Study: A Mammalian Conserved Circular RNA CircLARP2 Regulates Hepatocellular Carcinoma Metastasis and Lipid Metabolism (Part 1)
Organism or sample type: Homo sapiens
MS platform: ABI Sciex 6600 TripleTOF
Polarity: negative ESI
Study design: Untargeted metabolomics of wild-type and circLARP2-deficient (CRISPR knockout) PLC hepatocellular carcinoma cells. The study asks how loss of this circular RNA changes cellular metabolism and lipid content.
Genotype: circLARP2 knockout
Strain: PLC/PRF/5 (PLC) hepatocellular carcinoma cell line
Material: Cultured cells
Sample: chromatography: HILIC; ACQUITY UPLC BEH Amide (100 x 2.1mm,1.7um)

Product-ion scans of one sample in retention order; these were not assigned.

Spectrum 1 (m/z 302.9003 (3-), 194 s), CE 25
+++, >25%: m/z 166.924
++, 5-25%: m/z 164.184 174.956 182.209 205.689 215.958 234.914 454.626 530.683

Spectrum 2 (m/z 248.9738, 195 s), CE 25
+++, >25%: m/z 112.985 248.974
++, 5-25%: m/z 180.912 180.923
+, <5%: m/z 180.972

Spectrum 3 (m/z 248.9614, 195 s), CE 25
+++, >25%: m/z 112.985
++, 5-25%: m/z 180.912 180.923
+, <5%: m/z 180.973

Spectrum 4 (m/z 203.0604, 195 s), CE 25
+++, >25%: m/z 161.013
++, 5-25%: m/z 114.938 118.966 203.061
+, <5%: m/z 156.999 158.997

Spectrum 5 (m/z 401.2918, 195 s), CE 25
+++, >25%: m/z 112.985 313.101 331.110 357.090
++, 5-25%: m/z 129.975 174.957 177.998 180.972 205.025 215.008 264.941 365.285

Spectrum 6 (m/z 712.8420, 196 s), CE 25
+++, >25%: m/z 214.795 304.915
++, 5-25%: m/z 112.985 174.956 218.129 262.186 424.801 543.282 623.886

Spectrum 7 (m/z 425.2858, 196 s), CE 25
+++, >25%: m/z 158.978 174.956 288.938 347.307 391.298
++, 5-25%: m/z 105.077 112.985 379.296 382.104

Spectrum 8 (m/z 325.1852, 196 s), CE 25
+++, >25%: m/z 189.009 325.185
++, 5-25%: m/z 146.960 174.956 214.069
+, <5%: m/z 126.904

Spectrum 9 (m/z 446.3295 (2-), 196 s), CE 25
+++, >25%: m/z 174.956 242.944 446.330
++, 5-25%: m/z 76.620 79.886 136.977 140.527 150.555 180.067 214.642 310.872 422.915 438.907

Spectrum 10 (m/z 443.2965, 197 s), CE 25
+++, >25%: m/z 102.957 214.074 365.316 409.311 443.301
++, 5-25%: m/z 112.986 214.053 425.314

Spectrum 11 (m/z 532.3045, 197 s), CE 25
+++, >25%: m/z 464.317
++, 5-25%: m/z 196.038 335.297

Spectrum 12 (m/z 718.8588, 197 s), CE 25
+++, >25%: m/z 112.985 174.955 198.811 217.953 242.945 309.952 310.932

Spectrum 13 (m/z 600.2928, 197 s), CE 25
+++, >25%: m/z 464.317
++, 5-25%: m/z 112.985 174.956 213.806 248.034 335.295 532.297
+, <5%: m/z 196.039 223.175 224.763 264.705 343.805

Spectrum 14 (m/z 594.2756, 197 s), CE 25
+++, >25%: m/z 164.928 223.964 548.269 594.278
++, 5-25%: m/z 95.895 152.148 174.956 215.849 256.807 279.992 464.317

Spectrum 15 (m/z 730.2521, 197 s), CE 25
+++, >25%: m/z 548.271 594.273 616.265
++, 5-25%: m/z 105.854 174.956 238.294 308.700 471.791

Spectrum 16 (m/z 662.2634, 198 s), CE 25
+++, >25%: m/z 548.270 594.276
++, 5-25%: m/z 93.065 96.907 106.885 112.984 118.116 164.927 174.957 175.959 214.813 223.965 272.294 616.257

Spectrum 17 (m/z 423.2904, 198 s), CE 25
+++, >25%: m/z 174.957 214.118 218.983 223.161 253.894 283.145 293.202 301.952

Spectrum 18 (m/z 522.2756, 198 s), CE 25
+++, >25%: m/z 464.317 522.278
++, 5-25%: m/z 95.049 112.985 124.119 174.956 196.037 297.279 454.860

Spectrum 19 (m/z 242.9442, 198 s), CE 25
+++, >25%: m/z 146.961 174.956

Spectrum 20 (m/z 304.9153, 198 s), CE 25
+++, >25%: m/z 174.956
++, 5-25%: m/z 146.961
+, <5%: m/z 304.915

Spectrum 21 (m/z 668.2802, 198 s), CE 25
+++, >25%: m/z 464.316
++, 5-25%: m/z 112.985 196.037 444.528 446.476 464.385 532.301
+, <5%: m/z 174.956

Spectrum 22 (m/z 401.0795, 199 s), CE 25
+++, >25%: m/z 112.985 313.101 331.110 357.089
++, 5-25%: m/z 80.871 174.956 248.905 264.877 264.939 307.030

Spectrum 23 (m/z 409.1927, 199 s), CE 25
+++, >25%: m/z 409.193
++, 5-25%: m/z 278.917 365.321 381.200
+, <5%: m/z 94.106 204.967 290.284

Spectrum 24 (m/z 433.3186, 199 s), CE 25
+++, >25%: m/z 76.379 122.280 141.991 174.956 214.564

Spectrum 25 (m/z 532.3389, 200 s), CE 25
+++, >25%: m/z 464.316
++, 5-25%: m/z 196.038 335.297
+, <5%: m/z 267.270

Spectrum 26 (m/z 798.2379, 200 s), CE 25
+++, >25%: m/z 97.910 112.985 174.957 185.234 217.942 548.268 567.313

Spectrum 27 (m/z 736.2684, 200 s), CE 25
+++, >25%: m/z 112.985 464.316
++, 5-25%: m/z 296.268 532.299 548.135

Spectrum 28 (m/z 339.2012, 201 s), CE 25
+++, >25%: m/z 339.200
++, 5-25%: m/z 112.985 186.932 271.230 290.048

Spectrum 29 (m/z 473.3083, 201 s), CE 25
+++, >25%: m/z 214.973 268.888 473.303
++, 5-25%: m/z 94.093 174.956 193.157

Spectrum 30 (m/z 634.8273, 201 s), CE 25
+++, >25%: m/z 125.971 128.120 182.074 193.142 195.779 262.761 294.887 304.916 589.105

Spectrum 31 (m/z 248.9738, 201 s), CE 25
+++, >25%: m/z 112.985 248.974
++, 5-25%: m/z 180.912 180.923

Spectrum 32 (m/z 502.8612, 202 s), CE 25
+++, >25%: m/z 174.956 304.915 435.291
++, 5-25%: m/z 112.018 223.985

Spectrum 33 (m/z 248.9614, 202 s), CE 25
+++, >25%: m/z 112.985
++, 5-25%: m/z 180.912 180.923

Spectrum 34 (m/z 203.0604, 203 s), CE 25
+++, >25%: m/z 161.013
++, 5-25%: m/z 114.938 118.966 156.999 203.061
+, <5%: m/z 158.997

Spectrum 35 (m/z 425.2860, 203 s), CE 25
+++, >25%: m/z 158.979 174.956 288.938 347.309 391.298
++, 5-25%: m/z 112.984 164.927 345.694

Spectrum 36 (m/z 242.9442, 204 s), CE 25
+++, >25%: m/z 146.961 174.956

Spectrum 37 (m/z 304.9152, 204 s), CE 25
+++, >25%: m/z 174.956
++, 5-25%: m/z 146.961
+, <5%: m/z 304.916

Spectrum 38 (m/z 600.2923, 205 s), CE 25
+++, >25%: m/z 464.317
++, 5-25%: m/z 131.883 174.956 180.045 199.207 425.859 483.920 532.302 591.892

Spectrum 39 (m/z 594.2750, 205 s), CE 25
+++, >25%: m/z 164.927 214.790 223.964 548.268 594.272
++, 5-25%: m/z 91.885 174.957 208.826 295.213 306.995 321.907 464.320 495.457 542.123

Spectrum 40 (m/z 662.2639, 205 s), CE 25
+++, >25%: m/z 174.956 214.114 304.916 548.268 594.276
++, 5-25%: m/z 112.985 148.184 424.039 443.204 578.115 618.999

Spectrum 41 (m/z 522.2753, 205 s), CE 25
+++, >25%: m/z 112.985 464.317
++, 5-25%: m/z 174.955 217.951 348.254 465.383 522.275

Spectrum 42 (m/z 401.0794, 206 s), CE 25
+++, >25%: m/z 112.985 214.119 248.910 313.100 331.111 357.089
++, 5-25%: m/z 174.955 180.973 214.096 264.875 264.940 333.007 352.265 395.488

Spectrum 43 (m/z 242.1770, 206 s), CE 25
+++, >25%: m/z 146.961 174.956
++, 5-25%: m/z 242.177

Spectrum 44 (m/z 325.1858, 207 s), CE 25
+++, >25%: m/z 189.008 325.185
++, 5-25%: m/z 104.953 108.923 126.905 144.945 146.960 174.956 188.949
+, <5%: m/z 95.964 197.872

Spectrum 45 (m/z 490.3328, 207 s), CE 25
+++, >25%: m/z 490.332
++, 5-25%: m/z 102.061 140.012 196.038 217.119 225.008 293.284
+, <5%: m/z 177.084 239.073

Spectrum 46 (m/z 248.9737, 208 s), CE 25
+++, >25%: m/z 112.985 248.974
++, 5-25%: m/z 180.912 180.924

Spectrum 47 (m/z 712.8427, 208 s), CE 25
+++, >25%: m/z 304.916 372.903
++, 5-25%: m/z 84.040 112.984 174.957 214.926 266.987

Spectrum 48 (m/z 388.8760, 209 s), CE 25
+++, >25%: m/z 174.956
++, 5-25%: m/z 184.950 196.113 252.908

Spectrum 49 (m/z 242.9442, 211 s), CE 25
+++, >25%: m/z 146.961 174.956

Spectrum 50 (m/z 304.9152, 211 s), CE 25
+++, >25%: m/z 174.956
++, 5-25%: m/z 146.961
+, <5%: m/z 304.915

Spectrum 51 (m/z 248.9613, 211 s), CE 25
+++, >25%: m/z 112.985
++, 5-25%: m/z 180.912 180.924
+, <5%: m/z 180.972

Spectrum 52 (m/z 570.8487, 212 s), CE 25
+++, >25%: m/z 174.956 304.915 434.877
++, 5-25%: m/z 86.069 152.105 278.918 285.726

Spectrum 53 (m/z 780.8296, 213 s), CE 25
+++, >25%: m/z 112.985 214.870 304.914
++, 5-25%: m/z 102.011 174.956 380.131 401.819

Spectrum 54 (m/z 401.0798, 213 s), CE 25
+++, >25%: m/z 112.985 313.099 331.110 357.088
++, 5-25%: m/z 174.956 180.973 248.904 264.874 264.939 270.948 281.008 307.027 331.410 349.146

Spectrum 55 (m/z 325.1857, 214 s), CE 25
+++, >25%: m/z 189.007 325.184
++, 5-25%: m/z 86.873 104.953 126.904 144.943 146.961 174.956 188.949

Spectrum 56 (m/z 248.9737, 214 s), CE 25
+++, >25%: m/z 112.985 248.974
++, 5-25%: m/z 180.912 180.924
+, <5%: m/z 180.973

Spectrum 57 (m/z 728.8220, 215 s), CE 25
+++, >25%: m/z 84.963 112.985 174.957 304.916 388.890 468.155 607.396 608.808

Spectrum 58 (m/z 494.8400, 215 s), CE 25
+++, >25%: m/z 112.985 174.957 185.013 235.129 274.904 278.918 459.242 483.313

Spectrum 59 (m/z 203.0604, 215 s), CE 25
+++, >25%: m/z 161.013
++, 5-25%: m/z 114.938 118.966 156.999 158.997 203.060

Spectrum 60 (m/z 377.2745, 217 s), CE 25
+++, >25%: m/z 377.274
++, 5-25%: m/z 104.953 174.956 222.038 240.930 301.950
+, <5%: m/z 120.957

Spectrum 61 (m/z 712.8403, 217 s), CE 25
+++, >25%: m/z 112.985 213.800 304.915
++, 5-25%: m/z 174.956 235.885 364.252 372.905 474.173 594.555

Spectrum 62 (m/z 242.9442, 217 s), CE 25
+++, >25%: m/z 146.961 174.956

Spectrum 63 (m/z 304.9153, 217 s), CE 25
+++, >25%: m/z 174.956
++, 5-25%: m/z 146.961
+, <5%: m/z 304.915

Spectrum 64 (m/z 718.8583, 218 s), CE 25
+++, >25%: m/z 112.985 174.956 242.943 310.933 378.863 378.920 446.848
++, 5-25%: m/z 81.976 121.994 370.907

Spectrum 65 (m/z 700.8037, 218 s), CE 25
+++, >25%: m/z 112.985 174.956 225.106 265.168 304.917 443.065 676.194

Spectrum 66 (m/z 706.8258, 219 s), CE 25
+++, >25%: m/z 112.985 174.956 304.914 434.875
++, 5-25%: m/z 100.045 102.957 170.108 217.951 375.807

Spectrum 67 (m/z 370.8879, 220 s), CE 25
+++, >25%: m/z 166.924 174.956
++, 5-25%: m/z 91.949 199.145 214.876 234.911 245.876 275.943 301.909 326.981

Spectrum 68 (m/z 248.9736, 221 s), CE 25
+++, >25%: m/z 112.985 248.974
++, 5-25%: m/z 180.912 180.923

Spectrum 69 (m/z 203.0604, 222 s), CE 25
+++, >25%: m/z 161.013
++, 5-25%: m/z 114.938 118.966 156.999 203.061
+, <5%: m/z 158.997

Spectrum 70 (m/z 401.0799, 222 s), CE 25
+++, >25%: m/z 112.985 264.873 313.099 331.110 357.088
++, 5-25%: m/z 89.906 116.085 174.956 180.974 248.904 264.939

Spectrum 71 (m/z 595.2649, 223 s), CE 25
+++, >25%: m/z 465.308 595.265
++, 5-25%: m/z 96.959 112.985 174.956 180.913 214.085 250.869 294.146 304.916 376.881

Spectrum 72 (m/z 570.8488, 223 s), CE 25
+++, >25%: m/z 174.956 213.783 304.915
++, 5-25%: m/z 112.984 254.146 288.937 366.896 382.194 434.873

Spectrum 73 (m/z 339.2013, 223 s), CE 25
+++, >25%: m/z 339.201
++, 5-25%: m/z 85.121 92.074 98.896 112.985 199.816 202.966 214.014 271.233 288.905 301.945

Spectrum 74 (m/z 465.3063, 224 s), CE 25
+++, >25%: m/z 465.306
++, 5-25%: m/z 96.959

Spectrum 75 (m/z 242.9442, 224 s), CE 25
+++, >25%: m/z 146.961 174.956

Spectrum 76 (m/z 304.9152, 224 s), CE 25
+++, >25%: m/z 174.956
++, 5-25%: m/z 146.961
+, <5%: m/z 304.915

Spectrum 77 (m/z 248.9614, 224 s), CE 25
+++, >25%: m/z 112.985
++, 5-25%: m/z 180.912 180.923

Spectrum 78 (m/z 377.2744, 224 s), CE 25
+++, >25%: m/z 377.274
++, 5-25%: m/z 104.953 174.956 178.949
+, <5%: m/z 202.045 342.764

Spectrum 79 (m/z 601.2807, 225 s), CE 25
+++, >25%: m/z 465.307
++, 5-25%: m/z 170.110 174.956 215.948 507.300 533.295
+, <5%: m/z 89.916 93.884 112.985

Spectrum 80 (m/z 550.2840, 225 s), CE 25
+++, >25%: m/z 278.916 465.307 550.283
++, 5-25%: m/z 96.959 174.956 191.023 301.949 346.903 414.891 466.314
+, <5%: m/z 121.874

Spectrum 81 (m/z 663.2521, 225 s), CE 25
+++, >25%: m/z 174.956 595.264
++, 5-25%: m/z 112.985 146.962 465.307
+, <5%: m/z 389.901 409.860

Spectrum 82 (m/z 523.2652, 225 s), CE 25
+++, >25%: m/z 465.306 523.263
++, 5-25%: m/z 99.077 112.985 174.956
+, <5%: m/z 211.087

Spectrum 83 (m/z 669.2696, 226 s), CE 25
+++, >25%: m/z 465.306 533.295
++, 5-25%: m/z 112.985 146.880 214.905 300.852 542.769

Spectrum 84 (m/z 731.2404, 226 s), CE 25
+++, >25%: m/z 174.957 595.265
++, 5-25%: m/z 104.045 112.985 425.702 465.308 663.253

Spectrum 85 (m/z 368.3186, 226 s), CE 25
+++, >25%: m/z 130.087 164.927 174.956 368.318
++, 5-25%: m/z 100.902 222.790 232.916 300.845 324.330 340.092 348.114

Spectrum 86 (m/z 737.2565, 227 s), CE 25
+++, >25%: m/z 112.985 465.305 533.291
++, 5-25%: m/z 100.914 211.826 283.957

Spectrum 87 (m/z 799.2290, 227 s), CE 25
+++, >25%: m/z 174.956 595.266
++, 5-25%: m/z 112.985 127.103 180.844 359.688 465.314

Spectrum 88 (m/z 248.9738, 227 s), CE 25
+++, >25%: m/z 112.985 248.974
++, 5-25%: m/z 180.912 180.923
+, <5%: m/z 180.972

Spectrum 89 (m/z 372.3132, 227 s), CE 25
+++, >25%: m/z 174.956 304.915
++, 5-25%: m/z 214.884 235.928
+, <5%: m/z 229.182 246.819

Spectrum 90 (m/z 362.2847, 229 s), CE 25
+++, >25%: m/z 158.978 164.927 226.967 294.887
++, 5-25%: m/z 174.957 216.120 296.325

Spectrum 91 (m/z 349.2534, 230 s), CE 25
+++, >25%: m/z 174.957 212.933 215.126 215.147 218.982 302.935 320.946
